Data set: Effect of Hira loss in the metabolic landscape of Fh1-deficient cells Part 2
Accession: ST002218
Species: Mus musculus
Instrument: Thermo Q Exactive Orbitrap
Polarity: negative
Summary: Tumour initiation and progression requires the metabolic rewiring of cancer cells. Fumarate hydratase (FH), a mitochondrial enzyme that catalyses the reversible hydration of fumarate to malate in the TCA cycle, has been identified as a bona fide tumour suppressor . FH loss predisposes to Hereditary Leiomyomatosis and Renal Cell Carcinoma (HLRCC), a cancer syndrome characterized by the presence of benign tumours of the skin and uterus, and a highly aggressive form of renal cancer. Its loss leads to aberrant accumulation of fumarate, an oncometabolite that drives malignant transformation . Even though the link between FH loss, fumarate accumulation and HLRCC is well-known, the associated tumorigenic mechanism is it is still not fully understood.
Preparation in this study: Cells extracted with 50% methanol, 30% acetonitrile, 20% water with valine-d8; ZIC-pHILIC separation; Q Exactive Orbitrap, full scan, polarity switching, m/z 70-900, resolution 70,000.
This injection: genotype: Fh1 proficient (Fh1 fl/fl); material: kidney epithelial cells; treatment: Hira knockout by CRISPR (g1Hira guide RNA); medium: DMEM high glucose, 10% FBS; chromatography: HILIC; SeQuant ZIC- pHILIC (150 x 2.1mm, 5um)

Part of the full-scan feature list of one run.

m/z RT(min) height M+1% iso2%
89.025 9.57 2.4e6 - -
249.022 9.59 6.7e6 4 9
499.052 9.59 1.3e6 13 17
125.007 9.59 1.3e6 - -
124.007 9.61 1.7e8 2 5
88.040 9.61 5.7e6 - -
130.051 9.61 1.8e6 6 -
304.071 9.63 1.0e7 9 5
88.040 9.65 1.2e7 6 1
124.003 9.65 1.2e6 - -
124.012 9.65 1.1e6 12 95
113.025 9.70 1.2e6 - -
140.072 9.70 1.0e6 - -
121.030 9.72 1.3e6 - -
165.019 9.72 1.1e6 - -
88.040 9.74 2.2e7 3 1
130.062 9.74 4.7e6 4 -
118.051 9.74 4.2e6 - -
381.111 9.74 2.9e6 10 -
94.981 9.74 1.7e6 - -
318.096 9.78 1.6e7 10 2
171.006 9.78 1.0e7 4 1
256.096 9.78 2.0e6 8 -
387.166 9.78 1.9e6 13 -
197.022 9.78 1.6e6 7 -
121.030 9.78 1.3e6 - -
334.126 9.80 2.9e6 14 -
154.062 9.82 3.0e7 7 -
101.061 9.82 9.0e6 - -
129.092 9.88 1.5e6 - -
161.057 9.88 1.2e6 6 -
96.970 9.88 1.1e6 - -
288.120 9.95 6.0e6 11 2
101.061 9.97 8.3e6 - -
108.013 9.97 1.2e6 - -
108.013 10.03 1.7e6 - -
91.022 10.07 3.5e6 - -
121.030 10.07 1.2e6 - -
166.054 10.09 6.1e6 - -
143.108 10.09 2.8e6 - -
93.035 10.16 2.1e6 - -
129.092 10.22 1.3e6 - -
96.970 10.28 1.4e6 - -
167.044 10.28 1.0e6 - -
145.062 10.32 4.0e8 0 1
146.065 10.32 2.3e7 1 1
127.051 10.32 1.8e7 5 -
291.131 10.32 1.1e7 11 2
128.035 10.32 1.1e7 6 1
101.072 10.32 1.2e6 - -
356.150 10.34 3.9e6 - -
146.059 10.34 3.0e6 5 -
125.036 10.34 1.6e6 4 6
313.113 10.36 7.3e6 11 2
145.079 10.36 1.0e6 - -
121.030 10.39 1.4e6 - -
129.092 10.39 1.4e6 - -
481.164 10.39 9.8e5 20 -
138.020 10.41 1.0e6 - -
101.061 10.43 8.8e6 - -
131.046 10.45 6.3e6 4 1
88.040 10.47 1.3e6 4 -
101.061 10.49 8.6e6 - -
91.022 10.51 3.4e6 - -
93.035 10.51 2.2e6 - -
96.970 10.51 1.1e6 - -
88.040 10.53 1.4e6 4 -
87.045 10.57 1.7e6 - -
129.092 10.59 1.4e6 - -
101.061 10.62 8.4e6 - -
118.051 10.64 9.9e5 5 -
94.981 10.68 1.8e6 - -
664.119 10.70 1.4e6 25 5
104.035 10.72 2.9e7 3 1
74.025 10.72 2.9e6 2 -
143.108 10.72 2.6e6 - -
101.061 10.74 8.6e6 - -
346.056 10.74 3.1e6 11 2
170.997 10.74 2.1e6 3 5
217.083 10.76 1.1e6 11 4
93.035 10.80 2.2e6 - -
306.077 10.82 1.8e8 10 4
662.103 10.82 5.5e6 29 -
540.054 10.82 1.6e6 18 -
272.089 10.82 1.2e6 - -
613.161 10.85 6.6e6 25 10
91.022 10.87 3.3e6 - -
152.535 10.87 1.8e6 11 -
87.045 10.87 1.6e6 - -
218.067 10.87 1.4e6 11 -
121.030 10.87 1.3e6 - -
635.144 10.91 1.1e6 - -
129.092 10.93 1.5e6 - -
102.056 10.95 2.0e7 5 1
214.049 10.95 5.7e6 5 -
521.133 10.95 1.7e6 21 -
146.046 10.97 2.9e8 0 1
128.035 10.97 2.2e7 5 1
147.049 10.97 1.6e7 2 1
93.035 11.01 2.3e6 - -
315.081 11.01 2.3e6 11 -
328.059 11.01 1.2e6 - -
231.062 11.05 2.2e7 8 1
188.056 11.05 2.8e6 7 -
94.981 11.05 1.5e6 - -
488.163 11.07 1.0e6 22 -
247.094 11.09 8.8e6 10 1
302.100 11.09 3.0e6 11 -
261.073 11.14 1.5e7 9 2
96.970 11.14 9.7e6 - -
122.985 11.14 1.1e6 - -
304.115 11.16 4.3e6 12 -
94.981 11.18 1.2e6 - -
427.126 11.20 1.8e6 15 -
244.059 11.22 3.2e7 7 1
182.059 11.22 1.9e7 5 -
91.022 11.22 3.4e6 - -
280.036 11.22 2.4e6 7 -
152.012 11.22 2.3e6 4 -
122.985 11.22 2.3e6 2 -
78.959 11.22 2.2e6 - -
168.043 11.22 1.7e6 4 -
115.004 11.22 1.5e6 8 -
548.191 11.22 1.3e6 18 -
228.064 11.22 1.2e6 8 -
114.020 11.24 1.1e6 - -
132.030 11.26 1.0e8 4 1
88.040 11.26 3.7e6 4 -
315.097 11.28 1.6e6 11 -
101.061 11.32 8.8e6 - -
143.108 11.32 2.8e6 - -
93.035 11.34 2.2e6 - -
87.045 11.34 1.7e6 - -
138.020 11.34 1.1e6 - -
174.041 11.39 1.1e6 7 -
161.046 11.41 1.4e6 7 -
96.970 11.43 7.2e6 - -
101.061 11.45 8.5e6 - -
88.040 11.47 1.1e6 4 -
101.061 11.55 8.5e6 - -
91.022 11.55 3.4e6 - -
94.981 11.55 1.5e6 - -
134.047 11.55 1.4e6 6 -
121.030 11.60 1.3e6 - -
171.006 11.64 6.7e6 3 -
175.025 11.66 1.3e6 6 -
229.083 11.70 3.2e6 10 -
203.067 11.72 3.5e6 7 -
233.078 11.72 2.6e6 10 -
128.035 11.72 2.0e6 - -
146.046 11.74 4.7e6 5 -
121.030 11.74 1.4e6 - -
169.098 11.74 1.3e6 9 -
179.056 11.76 5.5e7 7 1
215.033 11.76 3.3e6 7 36
161.046 11.76 2.0e6 7 -
145.062 11.76 1.5e6 9 -
129.092 11.76 1.3e6 - -
349.162 11.76 1.3e6 16 -
359.120 11.78 1.0e7 13 3
101.061 11.78 8.5e6 - -
117.019 11.78 8.0e6 5 -
367.105 11.78 3.5e6 12 3
143.108 11.78 2.9e6 - -
323.029 11.78 1.8e6 11 -
277.033 11.78 1.8e6 7 -
258.038 11.78 1.5e6 8 -
201.038 11.78 1.0e6 7 -
147.030 11.80 5.5e6 6 -
274.105 11.80 1.6e6 10 -
129.019 11.80 1.0e6 6 -
168.991 11.82 1.9e7 3 7
96.970 11.82 1.5e7 - -
246.968 11.82 2.9e6 - -
476.075 11.82 1.8e6 16 -
313.045 11.82 1.7e6 9 -
349.054 11.82 1.6e6 11 -
338.989 11.85 1.1e7 6 3
78.959 11.87 1.5e6 - -
606.075 11.91 5.1e7 19 5
210.029 11.91 1.5e7 5 1
421.065 11.91 2.8e6 10 -
302.534 11.91 1.2e6 6 -
192.018 11.91 1.1e6 5 -
632.101 11.91 1.1e6 17 -
101.061 11.93 8.1e6 - -
93.035 11.95 2.1e6 - -
87.045 11.95 1.6e6 - -
194.997 11.97 1.2e6 6 4
613.141 11.99 1.2e6 22 6
145.014 12.01 2.0e7 5 1
101.024 12.01 5.8e6 4 1
229.012 12.05 2.1e6 6 2
96.970 12.10 2.9e6 - -
333.060 12.12 5.1e6 11 -
426.023 12.12 4.2e6 10 -
91.022 12.12 3.2e6 - -
96.960 12.14 2.5e6 - -
78.959 12.14 1.5e6 - -
96.970 12.20 1.8e8 0 1
512.823 12.20 3.4e6 - -
194.946 12.22 1.4e8 0 2
176.936 12.22 6.5e7 0 1
292.924 12.22 3.9e7 1 3
78.959 12.22 1.6e7 - -
390.901 12.22 6.8e6 - -
158.925 12.22 2.6e6 - -
488.878 12.22 2.4e6 - -
93.035 12.22 2.0e6 - -
254.913 12.22 1.5e6 - -
174.947 12.22 1.1e6 - -
96.970 12.24 2.0e8 0 1
414.846 12.24 2.5e6 - -
334.880 12.24 1.3e6 - -
128.035 12.26 1.9e6 - -
586.855 12.26 1.3e6 - -
221.060 12.29 1.7e6 8 -
129.092 12.29 1.4e6 - -
134.018 12.35 3.5e6 2 -
133.014 12.39 1.2e8 4 1
230.991 12.39 1.4e6 - -
115.004 12.41 9.1e6 5 1
96.961 12.41 1.5e6 - -
89.024 12.41 1.4e6 - -
93.035 12.46 2.1e6 - -
91.022 12.48 3.3e6 - -
129.092 12.48 1.3e6 - -
610.800 12.48 1.0e6 7 8
101.061 12.52 8.6e6 - -
87.045 12.52 1.6e6 7 -
96.970 12.54 5.2e7 - -
168.991 12.60 1.8e6 - -
115.004 12.60 1.2e6 - -
259.022 12.60 1.0e6 9 -
143.108 12.62 2.7e6 - -
412.883 12.62 1.8e6 - -
314.906 12.62 1.1e6 - -
96.960 12.65 3.6e6 - -
121.030 12.67 1.2e6 - -
91.022 12.69 3.5e6 - -
129.092 12.69 1.4e6 - -
96.970 12.71 3.2e7 - -
565.048 12.75 2.6e7 17 5
78.959 12.77 2.2e6 - -
184.002 12.81 1.9e6 3 -
425.081 12.88 1.1e6 16 7
175.036 12.88 1.0e6 - -
121.030 12.90 1.2e6 - -
402.995 12.92 3.7e6 11 3
505.988 12.96 3.1e7 10 3
101.061 12.96 8.2e6 - -
603.966 12.96 2.0e6 13 5
527.957 12.96 1.5e6 26 17
426.023 12.96 1.3e6 12 2
96.960 13.00 4.4e6 - -
259.022 13.00 3.6e6 7 2
357.000 13.00 1.8e6 8 4
96.960 13.09 4.6e6 - -
184.986 13.11 3.7e6 3 2
87.045 13.11 1.6e6 - -
96.970 13.17 1.4e7 - -
101.061 13.17 8.5e6 - -
196.895 13.19 2.4e6 - -
91.022 13.25 3.3e6 - -
93.035 13.25 2.2e6 - -
129.092 13.25 1.3e6 - -
611.145 13.36 2.4e6 25 11
121.030 13.36 1.2e6 - -
129.092 13.38 1.3e6 - -
115.077 13.40 3.3e6 - -
94.981 13.40 1.3e6 - -
138.971 13.42 2.0e6 - -
96.970 13.48 9.6e6 - -
282.953 13.48 2.1e6 3 4
94.981 13.48 1.2e6 - -
194.937 13.50 2.7e6 - -
143.108 13.50 2.6e6 - -
261.073 13.50 1.5e6 10 -
166.975 13.50 1.5e6 - -
264.942 13.53 3.8e6 3 4
194.927 13.57 1.9e7 0 8
96.960 13.59 2.9e7 0 5
173.009 13.59 4.0e6 6 1
129.019 13.59 1.7e6 7 -
91.022 13.61 3.3e6 - -
129.092 13.61 1.3e6 - -
482.962 13.76 8.9e6 10 3
196.895 13.80 2.1e6 - -
121.030 13.80 1.1e6 - -
96.970 13.84 7.0e6 - -
129.092 14.03 1.3e6 - -
91.022 14.08 3.1e6 - -
101.061 14.10 8.0e6 - -
191.020 14.18 2.1e7 6 1
481.978 14.18 1.5e6 9 4
96.960 14.22 1.2e6 - -
91.022 14.29 3.3e6 - -
579.028 14.39 7.1e6 18 5
91.022 14.39 3.1e6 - -
121.030 14.50 1.2e6 - -
129.092 14.52 1.3e6 - -
91.022 14.63 3.3e6 - -
129.092 14.63 1.3e6 - -
128.035 14.75 1.6e6 - -
101.061 14.86 7.9e6 - -
121.030 14.88 9.8e5 - -
96.970 14.99 4.0e6 - -
101.061 15.01 7.4e6 - -
96.970 15.07 3.8e6 - -
129.092 15.07 1.2e6 - -
116.929 15.14 1.2e6 - -
101.061 15.16 7.9e6 - -
171.139 15.24 1.7e6 - -
129.092 15.26 1.2e6 - -
237.125 15.26 1.0e6 14 -
101.061 15.28 7.6e6 - -
145.098 15.28 1.8e6 8 -
129.092 15.52 1.2e6 - -
116.929 15.52 1.1e6 - -
101.061 15.54 7.7e6 - -
171.139 15.54 1.7e6 - -
196.976 15.58 1.1e6 4 4
101.061 15.64 7.6e6 - -
129.092 15.64 1.2e6 - -
173.104 15.69 4.8e6 6 -
129.092 15.77 1.2e6 - -
91.022 15.83 3.2e6 - -
129.092 15.83 1.2e6 - -
101.061 15.85 7.7e6 - -
116.929 15.85 1.0e6 - -
101.061 16.09 7.5e6 - -
101.061 16.13 7.8e6 - -
129.092 16.13 1.2e6 - -
121.030 16.13 1.2e6 - -
91.022 16.15 3.0e6 - -
96.970 16.41 2.5e6 - -
171.139 16.58 1.7e6 - -
129.092 16.79 1.1e6 - -
129.092 16.87 1.2e6 - -
101.061 16.94 7.4e6 - -
129.092 16.94 1.2e6 - -
116.929 17.00 1.1e6 - -
96.970 17.02 2.0e6 - -
101.061 17.04 7.4e6 - -
101.061 17.17 7.5e6 - -
129.092 17.34 1.1e6 - -
96.970 17.58 1.7e6 - -
129.092 17.58 1.1e6 - -
171.139 17.62 1.6e6 - -
100.986 17.70 4.0e6 - -
171.139 17.72 1.7e6 - -
80.012 17.77 3.8e6 - -
128.035 17.77 1.3e6 - -
101.061 17.79 7.8e6 - -
143.108 17.79 2.2e6 - -
129.092 17.79 1.1e6 - -
96.988 17.87 3.4e6 - -
188.939 17.89 7.1e7 2 1
100.986 17.89 6.5e7 - -
184.968 17.89 2.4e7 2 2
144.975 17.89 1.8e7 - -
272.922 17.89 1.2e7 - -
80.012 17.89 8.7e6 2 -
140.978 17.89 8.4e6 - -
145.984 17.89 2.7e6 - -
124.002 17.89 2.3e6 - -
166.957 17.91 4.9e7 2 1
202.953 17.91 3.5e6 - -
356.905 17.91 2.4e6 - -
685.774 17.91 2.3e6 14 -
453.851 17.91 2.0e6 13 -
368.384 17.91 2.0e6 6 -
771.744 17.91 2.0e6 7 -
164.978 17.91 1.4e6 - -
791.739 17.91 1.3e6 - -
150.962 17.91 1.1e6 - -
334.897 17.93 8.4e7 4 2
440.861 17.93 3.0e7 5 3
506.833 17.93 2.2e7 7 2
612.797 17.93 2.2e7 9 4
824.727 17.93 1.3e7 12 5
312.915 17.93 1.2e7 4 -
546.825 17.93 1.1e7 6 3
718.762 17.93 7.3e6 12 5
171.960 17.93 7.2e6 - -
277.925 17.93 6.4e6 - -
559.815 17.93 5.0e6 14 -
665.780 17.93 4.1e6 6 -
270.943 17.93 3.6e6 4 -
204.971 17.93 3.4e6 3 -
343.897 17.93 3.3e6 - -
310.935 17.93 3.2e6 - -
652.790 17.93 3.1e6 11 42
632.792 17.93 2.9e6 13 -
579.810 17.93 2.8e6 9 -
376.907 17.93 2.7e6 - -
256.927 17.93 2.6e6 - -
416.900 17.93 2.3e6 - -
190.955 17.93 2.3e6 - -
738.757 17.93 1.9e6 - -
